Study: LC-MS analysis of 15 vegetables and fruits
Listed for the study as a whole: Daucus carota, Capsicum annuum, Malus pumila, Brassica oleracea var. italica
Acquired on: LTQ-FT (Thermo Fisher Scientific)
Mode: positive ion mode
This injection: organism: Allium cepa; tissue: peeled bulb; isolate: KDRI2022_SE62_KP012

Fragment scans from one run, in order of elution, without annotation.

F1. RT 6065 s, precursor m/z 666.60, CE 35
370.51	149
539.45	103
546.55	131
579.46	106
592.21	102
599.22	230
606.40	105
609.70	254
617.30	347
630.70	270
634.29	127
635.40	119
648.33	999
649.42	215

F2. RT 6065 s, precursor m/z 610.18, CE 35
221.05	70
222.06	39
266.96	245
267.98	148
281.00	124
282.06	79
354.99	929
356.00	999
372.04	62
577.86	49
592.43	46
593.62	33

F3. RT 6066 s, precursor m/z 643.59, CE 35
308.31	74
333.38	101
335.38	999
336.33	316
337.26	61
625.43	157
643.50	47

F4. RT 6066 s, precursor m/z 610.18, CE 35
221.12	55
266.95	243
267.96	91
269.01	125
281.06	110
282.04	47
283.03	54
305.40	59
355.02	731
356.02	568
357.12	999
370.89	40
373.02	62
593.31	46

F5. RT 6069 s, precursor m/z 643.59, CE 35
283.32	34
308.26	79
334.69	93
335.43	999
336.44	353
337.29	77
355.98	33
585.07	49
585.79	32
597.03	63
624.87	60
625.61	107
643.32	78

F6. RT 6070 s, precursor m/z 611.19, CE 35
221.08	61
222.06	33
266.95	234
267.97	161
281.01	102
282.08	84
355.07	937
356.03	999
370.98	45
372.05	53
561.29	34
577.98	44
592.43	40
593.42	35

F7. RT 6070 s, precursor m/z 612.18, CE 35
220.98	38
266.92	187
267.95	80
269.07	148
281.02	83
281.97	48
283.08	63
355.06	649
356.02	423
357.02	999
373.08	56
578.73	60
593.33	48
594.64	56

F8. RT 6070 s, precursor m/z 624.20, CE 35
266.93	229
355.06	999
371.10	333
473.43	130
553.19	229
562.98	298
575.36	257
577.56	159
587.27	157
588.53	167
592.62	338
593.50	248
605.44	976
606.47	593

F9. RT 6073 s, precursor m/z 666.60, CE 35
255.20	99
359.30	117
389.25	254
415.38	190
469.39	172
531.33	105
551.26	127
555.18	99
603.84	110
617.84	259
618.62	108
621.56	301
623.70	102
649.40	999

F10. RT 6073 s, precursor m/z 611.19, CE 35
221.03	55
222.11	39
267.01	200
268.08	127
281.07	115
282.13	74
355.08	755
356.10	999
371.08	33
372.00	41
561.13	41
577.83	47
592.38	46
593.26	38

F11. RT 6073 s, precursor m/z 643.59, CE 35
309.48	112
335.45	999
336.39	712
337.32	419
355.19	81
363.31	78
447.39	107
547.32	87
556.19	102
591.06	73
595.31	133
608.13	110
626.39	253
627.39	299

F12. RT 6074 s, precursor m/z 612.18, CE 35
221.07	68
266.95	160
267.94	87
269.07	119
281.05	132
282.07	47
283.06	80
355.09	706
356.00	473
357.02	999
372.93	53
579.13	49
593.30	68
594.50	49

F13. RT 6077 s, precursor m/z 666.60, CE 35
280.36	133
389.13	273
399.40	183
477.30	133
537.34	170
551.34	136
597.47	229
618.12	252
625.54	168
631.12	233
634.63	211
648.57	163
649.53	999
650.39	476

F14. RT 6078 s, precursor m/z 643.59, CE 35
203.06	133
334.82	222
335.63	999
336.51	882
337.36	353
370.95	206
459.21	120
559.28	113
577.15	389
598.10	211
609.13	138
626.14	265
627.22	626
643.66	113

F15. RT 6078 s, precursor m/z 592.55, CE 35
330.23	95
574.60	999
575.58	139
592.44	71

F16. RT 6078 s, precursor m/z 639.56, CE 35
204.93	39
221.04	39
327.20	46
369.41	126
371.22	298
387.05	114
389.21	431
406.88	234
411.93	40
459.12	30
581.56	35
607.94	35
611.43	366
621.35	999

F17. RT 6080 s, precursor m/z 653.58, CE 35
201.12	115
204.85	116
215.07	132
232.91	174
341.27	143
355.25	202
369.22	126
371.21	220
383.25	891
389.21	228
401.15	381
599.51	150
634.68	333
635.57	999

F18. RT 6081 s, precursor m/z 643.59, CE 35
309.40	68
335.40	999
336.49	663
337.37	162
353.07	59
372.23	83
419.10	62
577.05	117
586.72	58
595.22	128
602.43	59
608.37	100
626.13	194
626.84	216

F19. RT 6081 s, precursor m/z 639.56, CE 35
218.89	61
301.25	71
333.25	65
341.08	55
369.26	91
371.29	199
373.13	67
389.34	535
405.75	53
406.89	314
603.65	51
611.50	360
620.86	132
621.46	999

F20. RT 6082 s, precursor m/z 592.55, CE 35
330.26	90
574.59	999
575.69	121
592.49	78

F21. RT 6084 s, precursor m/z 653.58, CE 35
200.96	290
215.08	155
232.88	103
333.26	215
355.23	142
369.23	125
371.25	112
383.31	999
389.05	171
401.18	382
439.36	188
604.28	174
634.90	554
635.63	684

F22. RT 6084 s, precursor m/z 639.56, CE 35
333.43	80
369.28	100
371.19	215
373.27	64
386.99	56
389.28	548
406.38	68
407.09	92
583.32	60
593.42	44
611.45	386
620.83	126
621.49	999
622.30	55

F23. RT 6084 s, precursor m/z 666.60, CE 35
311.40	271
381.10	201
389.94	300
407.11	218
429.64	244
533.01	164
601.14	165
619.22	202
622.42	458
632.72	201
637.23	442
649.61	450
650.51	999
663.14	206

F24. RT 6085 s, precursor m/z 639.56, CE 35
265.30	94
282.20	999
333.40	906
369.31	208
371.37	149
372.30	105
389.39	374
390.36	229
591.31	98
594.62	727
611.50	159
612.55	308
621.54	541
622.47	835

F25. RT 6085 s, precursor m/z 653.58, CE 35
201.01	172
215.14	278
219.08	181
228.98	149
355.22	283
371.34	146
383.25	999
384.39	474
389.19	273
390.30	146
401.12	237
635.93	571
636.62	676
637.42	340

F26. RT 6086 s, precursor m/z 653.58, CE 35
201.02	197
214.96	148
218.85	166
319.09	117
333.17	155
355.38	131
369.11	163
372.86	146
383.21	956
389.13	214
401.18	398
604.45	104
634.83	641
635.62	999

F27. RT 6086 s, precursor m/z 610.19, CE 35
221.07	55
266.95	210
281.07	101
355.11	999
370.95	62
591.51	58
592.58	36

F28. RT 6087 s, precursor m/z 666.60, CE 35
390.46	106
400.62	182
451.19	127
531.52	108
546.81	115
573.45	218
580.43	124
601.37	295
619.51	255
622.87	245
637.35	445
649.25	152
650.45	999
651.50	175

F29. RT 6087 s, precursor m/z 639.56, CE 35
282.32	749
333.45	834
335.52	114
371.34	141
372.29	162
389.28	341
390.38	327
406.95	215
407.98	115
594.58	999
611.46	219
612.52	136
621.37	221
622.45	828

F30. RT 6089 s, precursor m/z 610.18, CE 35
221.04	44
266.98	191
281.12	99
355.01	999
370.95	41
576.74	36
591.48	75
592.56	32
